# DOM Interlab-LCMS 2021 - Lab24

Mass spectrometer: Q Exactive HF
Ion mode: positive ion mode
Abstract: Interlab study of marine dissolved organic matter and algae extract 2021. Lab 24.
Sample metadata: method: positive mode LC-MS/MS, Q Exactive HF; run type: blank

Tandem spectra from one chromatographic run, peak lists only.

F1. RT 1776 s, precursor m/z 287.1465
57.0546:6 57.9858:5 82.9548:6 111.1169:15 116.0193:7 137.0076:7 143.9961:7 159.9896:7 203.7601:7 287.1472:100

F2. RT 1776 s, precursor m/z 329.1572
52.9096:16 98.9843:78 110.0370:19 117.0634:16 150.1792:17 174.9919:19 183.2093:17 229.1049:100 304.1748:22 329.1573:75

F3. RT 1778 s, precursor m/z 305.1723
86.9284:3 226.8176:4 245.7595:3 299.0368:3 305.1724:100

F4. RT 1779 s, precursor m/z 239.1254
69.9571:20 119.9629:23 146.8777:25 218.1472:62 236.0268:24 239.1257:100

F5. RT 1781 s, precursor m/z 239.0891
52.0275:5 75.9139:5 90.9067:4 121.8985:5 149.0242:5 188.8567:5 206.0667:5 230.1243:5 239.0901:100

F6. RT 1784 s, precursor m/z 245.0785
77.9355:44 78.9121:45 115.0390:61 150.9805:46 195.1017:49 217.1529:83 245.0789:100

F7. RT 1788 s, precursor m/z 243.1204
94.0092:3 149.0043:3 167.0347:3 215.8741:20 243.1206:100

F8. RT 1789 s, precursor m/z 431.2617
109.9890:5 136.9335:5 138.8897:6 185.9721:5 198.1767:6 216.0375:23 304.1696:14 347.9678:6 431.2623:100

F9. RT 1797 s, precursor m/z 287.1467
86.0814:6 111.1169:11 119.9728:6 164.0864:8 219.2112:6 287.1466:100

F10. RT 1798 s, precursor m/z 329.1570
53.9888:11 98.9843:63 174.9928:17 229.1049:50 248.3018:14 290.8148:15 304.1737:20 329.1584:100

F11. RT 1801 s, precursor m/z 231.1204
68.9953:6 121.1015:7 216.9999:24 231.1208:100

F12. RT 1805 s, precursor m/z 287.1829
59.0666:6 69.0700:7 78.9466:6 95.1138:7 111.1168:9 114.1002:6 150.1103:6 248.2597:6 249.8885:8 273.2066:8 287.1832:100

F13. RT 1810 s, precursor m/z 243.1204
77.0872:4 123.0570:5 154.9984:4 216.9783:18 243.1206:100

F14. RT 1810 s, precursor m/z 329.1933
51.8977:4 53.8991:5 53.9979:4 98.9841:28 164.8634:5 217.9528:16 229.1051:30 271.9278:6 304.1642:7 329.1935:100

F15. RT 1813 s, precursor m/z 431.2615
134.8976:6 146.9482:6 217.9096:11 217.9219:11 304.1662:10 315.0467:6 431.2618:100

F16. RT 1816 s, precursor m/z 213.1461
55.9866:2 59.8238:2 63.6570:2 64.7396:2 78.1269:2 89.7667:2 98.4157:2 99.1835:2 100.5024:2 106.3998:2 120.3227:2 200.5902:2 213.1462:100

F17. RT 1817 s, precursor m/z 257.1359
102.0551:3 128.1197:2 152.1879:3 158.8278:3 257.1362:100

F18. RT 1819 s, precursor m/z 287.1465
69.0699:7 111.1167:13 133.1569:7 175.9052:6 209.8931:7 218.9597:8 287.1463:100

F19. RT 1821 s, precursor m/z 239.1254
105.0937:23 120.9384:23 143.9811:26 239.1259:100

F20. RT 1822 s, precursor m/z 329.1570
52.9948:15 53.9004:14 60.9280:12 65.0238:13 98.9842:92 106.9659:17 124.1025:16 126.0764:17 189.9721:17 207.0816:15 229.1048:78 252.9974:18 304.1693:22 309.7360:19 329.1573:100

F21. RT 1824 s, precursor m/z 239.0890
51.9783:6 100.9294:6 239.0904:100

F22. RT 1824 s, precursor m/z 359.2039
70.0657:5 150.1408:6 217.0180:20 294.3215:6 304.1637:12 359.2040:100

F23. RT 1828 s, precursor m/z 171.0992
54.9557:2 69.0699:4 89.0710:4 107.0857:5 111.0803:5 118.8901:3 125.0962:5 125.1322:3 136.0089:3 153.0911:5 154.0864:6 171.0993:100

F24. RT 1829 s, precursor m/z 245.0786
57.0201:29 218.0324:80 238.1287:32 245.0788:100

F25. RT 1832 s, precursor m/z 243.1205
50.6246:3 54.1147:3 56.2597:3 71.5603:3 75.5251:4 78.3989:3 97.2633:3 122.3014:3 127.7090:3 136.5527:3 156.4621:3 167.1469:3 211.5910:3 216.3134:16 243.1207:100

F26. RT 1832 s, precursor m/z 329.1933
62.0407:5 98.9844:24 131.1732:6 171.7873:6 229.1053:29 246.9071:6 302.9193:6 304.1682:6 314.6968:6 329.1932:100

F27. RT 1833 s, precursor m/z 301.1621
247.9032:5 255.1572:9 301.1620:100

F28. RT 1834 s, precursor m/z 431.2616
51.9206:5 62.0432:6 62.9530:5 116.0812:7 193.2454:7 220.1095:13 262.9244:6 304.1628:8 431.2619:100

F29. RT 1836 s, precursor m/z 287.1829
50.9269:7 85.9111:8 111.1169:12 127.8661:8 235.0036:8 251.2688:9 287.1832:100

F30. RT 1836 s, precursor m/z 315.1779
62.0950:2 86.9404:2 134.9606:2 135.9728:2 216.2638:10 233.2913:2 269.9557:2 286.6967:2 304.1620:3 304.1790:3 315.1781:100

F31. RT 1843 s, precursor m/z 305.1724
150.9386:5 238.0984:7 286.8413:6 305.1727:100

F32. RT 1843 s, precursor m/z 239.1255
87.8901:21 102.1178:23 131.1712:25 133.1634:21 176.0329:25 199.1130:23 216.9803:100 239.1261:96

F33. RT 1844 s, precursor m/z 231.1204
67.0058:5 88.0628:7 91.9997:7 136.0590:6 153.0042:6 214.0926:7 217.1444:10 219.8634:10 231.1208:100

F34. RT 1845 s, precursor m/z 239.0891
55.0456:6 87.9564:6 239.0904:100

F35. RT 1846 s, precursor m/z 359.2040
55.0839:5 90.0332:6 90.9531:6 91.0100:6 135.0921:5 152.8225:5 167.8569:7 190.1801:6 217.0311:8 236.8933:9 304.1651:13 359.2041:100

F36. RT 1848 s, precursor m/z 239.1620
58.0473:34 91.0745:32 118.9440:37 164.0824:35 181.2236:36 239.1625:100

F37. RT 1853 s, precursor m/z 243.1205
52.8646:4 63.4414:3 68.2167:3 88.6734:4 89.5663:4 92.2321:4 99.4135:5 133.7166:5 198.1250:4 216.3048:9 216.3176:10 243.1209:100

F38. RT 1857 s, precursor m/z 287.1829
58.0357:8 111.1168:17 139.8751:10 216.0223:15 216.0350:33 284.1246:11 287.1831:100

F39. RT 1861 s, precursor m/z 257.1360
62.9505:3 257.1363:100

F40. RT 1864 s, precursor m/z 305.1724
59.9303:5 68.9727:5 82.9142:5 95.8791:5 265.3093:6 287.2976:5 287.7842:5 293.2814:5 300.7517:6 305.1732:100

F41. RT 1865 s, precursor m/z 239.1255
52.9637:34 61.9756:28 68.9587:34 71.9414:30 79.0262:31 101.9903:30 111.0001:29 239.1259:100

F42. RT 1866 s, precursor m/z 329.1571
79.0190:13 98.9842:79 110.1068:15 135.0254:13 149.9335:14 174.9922:26 219.8798:24 229.1052:76 329.1584:100

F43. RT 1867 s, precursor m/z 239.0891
62.8857:6 87.1065:5 234.2418:7 239.0897:100

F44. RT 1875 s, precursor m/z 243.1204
53.9335:4 90.8861:4 137.9326:4 215.1229:5 243.1206:100

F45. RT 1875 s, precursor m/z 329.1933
70.9731:6 98.9843:21 229.1052:32 304.1736:11 329.1934:100

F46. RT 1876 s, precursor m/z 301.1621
56.0803:4 64.9074:4 81.8957:4 100.0311:5 189.8865:4 215.2328:4 217.1583:14 255.1570:6 263.8282:4 301.1622:100

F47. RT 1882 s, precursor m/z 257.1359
95.9165:2 113.9980:2 119.0004:3 122.9040:3 130.9588:3 166.0714:3 257.1361:100

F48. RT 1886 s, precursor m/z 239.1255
77.9219:29 186.0206:28 215.7842:100 215.7968:53 239.1257:85

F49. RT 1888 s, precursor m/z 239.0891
128.0800:6 141.0918:7 167.9648:7 203.1788:6 219.9816:7 239.0901:100

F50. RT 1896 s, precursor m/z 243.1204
56.0713:3 91.9669:3 100.0008:3 104.1409:3 105.0695:3 114.8400:3 121.8568:3 216.9760:14 243.1206:100

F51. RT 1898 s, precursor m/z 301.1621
68.0947:5 91.9405:5 211.1858:6 233.2137:5 255.1570:7 256.9052:5 301.1622:100

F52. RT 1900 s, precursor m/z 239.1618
110.8991:33 168.1021:29 239.1621:100

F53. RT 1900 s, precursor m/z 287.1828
56.0171:10 57.9301:8 69.0700:12 78.9341:7 111.1170:16 117.1416:9 149.0248:10 215.1262:16 287.1831:100

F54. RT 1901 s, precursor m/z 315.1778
81.0035:2 117.1163:2 165.1220:2 175.1297:2 214.8566:2 214.9751:2 216.2639:12 227.8631:2 270.1241:2 271.7166:2 304.1731:4 315.1780:100

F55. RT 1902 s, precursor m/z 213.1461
69.0022:2 127.9417:2 154.0025:2 213.1463:100

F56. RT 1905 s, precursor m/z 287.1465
55.0637:6 69.0700:6 105.9250:5 111.1170:12 115.8697:6 152.9626:6 219.1395:11 287.1470:100

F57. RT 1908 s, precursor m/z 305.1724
74.9907:4 146.1087:4 180.0466:4 184.2159:4 305.1730:100

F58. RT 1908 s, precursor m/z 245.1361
53.0514:7 59.9278:6 62.9706:6 94.9527:8 95.8621:7 96.1340:8 103.8766:6 105.1151:6 115.0390:11 120.0934:6 137.1001:7 139.0066:6 153.0893:6 245.1365:100

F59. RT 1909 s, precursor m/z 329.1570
50.9045:12 98.9842:77 229.1051:78 273.9453:18 329.1576:100

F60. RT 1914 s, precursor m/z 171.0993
53.9173:2 56.0015:2 56.9721:2 64.9680:2 69.0701:4 73.0616:2 74.0468:2 83.0857:4 89.0710:4 93.0698:3 107.0860:4 111.0805:5 125.0961:5 135.1168:3 153.0910:4 154.0869:3 171.0993:100
